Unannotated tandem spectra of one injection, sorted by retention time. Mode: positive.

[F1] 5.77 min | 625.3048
m_z = { 211.090,227.124,415.223,437.205,438.207,477.980,539.993,622.015,623.016,625.305 };
intensity = { 8,6,2,28,7,2,6,50,13,100 };

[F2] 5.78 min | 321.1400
m_z = { 97.099,125.092,153.018,171.031,189.040,209.044,227.054,245.065,263.075,301.088 };
intensity = { 10,15,10,10,19,9,37,100,62,13 };

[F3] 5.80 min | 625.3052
m_z = { 189.109,211.090,227.124,415.225,437.205,438.209,539.994,622.015,623.017,625.305 };
intensity = { 2,8,6,2,26,7,4,31,8,100 };

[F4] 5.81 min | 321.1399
m_z = { 97.099,125.093,189.040,209.045,227.055,245.065,246.068,263.075,301.089,319.181 };
intensity = { 11,12,15,14,51,100,9,56,10,9 };

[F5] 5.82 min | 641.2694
m_z = { 227.123,245.065,263.075,301.090,415.155,453.170,454.172,471.180,639.329,641.269 };
intensity = { 76,14,30,13,15,86,20,43,14,100 };

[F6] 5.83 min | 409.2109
m_z = { 229.069,231.086,247.081,263.075,351.178,369.186,385.183,407.197,407.232,409.211 };
intensity = { 3,5,4,5,4,8,5,4,15,100 };

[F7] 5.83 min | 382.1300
m_z = { 213.032,245.065,247.081,259.085,335.142,355.170,379.255,379.320,380.245,382.127 };
intensity = { 100,14,13,11,15,17,15,21,20,79 };

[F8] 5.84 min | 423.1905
m_z = { 109.099,245.062,247.080,249.139,279.154,285.239,420.233,421.213,421.248,423.189 };
intensity = { 14,9,12,9,8,16,34,31,69,100 };

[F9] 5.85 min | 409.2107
m_z = { 149.131,201.146,209.074,247.081,351.176,353.194,369.184,371.204,407.228,409.211 };
intensity = { 4,7,13,6,10,4,11,5,22,100 };

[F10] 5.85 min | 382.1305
m_z = { 123.115,213.032,215.017,243.091,245.064,335.138,355.176,379.232,379.319,382.128 };
intensity = { 15,100,7,8,7,20,11,13,15,41 };

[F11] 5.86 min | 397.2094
m_z = { 229.069,231.085,247.080,351.178,353.194,355.170,369.188,371.198,395.233,397.210 };
intensity = { 12,10,13,14,28,13,14,16,14,100 };

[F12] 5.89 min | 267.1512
m_z = { 109.099,166.118,194.185,209.150,215.020,215.053,222.181,249.140,265.135,267.150 };
intensity = { 6,26,6,15,6,7,16,25,10,100 };

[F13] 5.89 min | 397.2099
m_z = { 247.084,335.184,351.176,353.193,369.186,371.200,395.154,395.238,395.316,397.211 };
intensity = { 12,15,16,34,17,19,12,17,9,100 };

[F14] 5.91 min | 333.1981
m_z = { 95.083,105.030,109.100,149.057,215.020,245.067,247.081,331.148,331.180,333.197 };
intensity = { 24,28,15,91,12,13,13,15,62,100 };

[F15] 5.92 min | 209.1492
m_z = { 84.958,95.047,105.031,105.066,107.084,133.099,149.056,179.104,194.124,209.149 };
intensity = { 8,12,83,7,8,10,45,31,30,100 };

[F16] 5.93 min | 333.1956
m_z = { 105.031,149.056,150.060,178.998,197.008,215.018,247.079,285.059,331.179,333.194 };
intensity = { 33,100,13,4,8,10,4,4,10,6 };

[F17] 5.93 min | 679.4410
m_z = { 337.097,338.100,365.127,365.186,365.221,366.131,367.200,619.208,677.425,679.442 };
intensity = { 40,10,41,6,19,10,12,6,10,100 };

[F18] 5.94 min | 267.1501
m_z = { 105.032,160.987,178.997,197.008,198.009,209.150,215.017,216.021,249.140,267.150 };
intensity = { 10,17,40,78,4,7,100,6,7,25 };

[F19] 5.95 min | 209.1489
m_z = { 95.046,105.032,106.035,149.057,160.988,178.996,194.125,197.008,199.041,209.149 };
intensity = { 19,100,14,21,17,32,10,50,14,17 };

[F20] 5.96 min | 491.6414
m_z = { 105.030,149.056,215.017,285.056,334.087,335.090,371.070,389.080,475.093,476.096 };
intensity = { 44,67,10,9,100,14,14,10,35,10 };

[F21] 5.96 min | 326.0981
m_z = { 95.047,105.030,106.034,149.055,150.059,181.030,199.039,207.046,225.055,303.061 };
intensity = { 4,78,5,100,10,5,12,4,9,5 };

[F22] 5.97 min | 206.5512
m_z = { 77.037,95.047,105.032,160.986,178.995,179.102,197.007,198.010 };
intensity = { 17,27,93,12,72,10,100,10 };

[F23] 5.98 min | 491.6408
m_z = { 105.030,149.055,215.017,285.056,334.087,335.089,371.069,389.079,475.092,476.096 };
intensity = { 44,67,11,9,100,14,15,9,35,10 };

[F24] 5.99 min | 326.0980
m_z = { 77.036,95.046,105.030,106.034,149.055,150.059,181.029,199.040,225.055,303.062 };
intensity = { 3,4,89,8,100,9,7,15,9,6 };

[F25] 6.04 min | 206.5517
m_z = { 77.036,95.047,105.031,106.037,116.998,160.987,178.998,184.000,197.007,198.008 };
intensity = { 16,21,100,4,9,25,57,5,96,4 };

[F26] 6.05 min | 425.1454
m_z = { 105.031,114.087,149.056,180.985,190.949,334.084,341.120,423.224,423.260,425.145 };
intensity = { 10,7,16,5,5,5,6,7,11,100 };

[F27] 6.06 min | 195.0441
m_z = { 77.036,95.047,105.031,107.046,116.995,135.039,160.987,178.997 };
intensity = { 15,18,100,10,10,11,24,34 };

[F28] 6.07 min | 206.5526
m_z = { 77.037,84.957,95.047,105.033,116.998,160.987,171.029,178.998,197.007,203.056 };
intensity = { 8,10,18,93,12,24,8,41,100,10 };

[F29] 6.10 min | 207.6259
m_z = { 56.966,77.037,95.045,105.032,106.034,129.020,149.057,160.988,178.996,197.008 };
intensity = { 9,9,18,100,14,9,19,28,31,53 };

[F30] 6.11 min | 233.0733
m_z = { 130.999,149.010,153.019,171.028,189.039,207.048,209.044,215.017,227.054,231.083 };
intensity = { 21,29,20,64,71,35,37,21,100,21 };

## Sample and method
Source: Homo sapiens
Mass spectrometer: impact
Clinical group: healthy
Material: feces
Method: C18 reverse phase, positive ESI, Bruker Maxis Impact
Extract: methanol-water (1:1)
Project: SEED Grants - - Fecal
Tags: GNPS, SEED Grants, Metabolomics, Fecal
Repository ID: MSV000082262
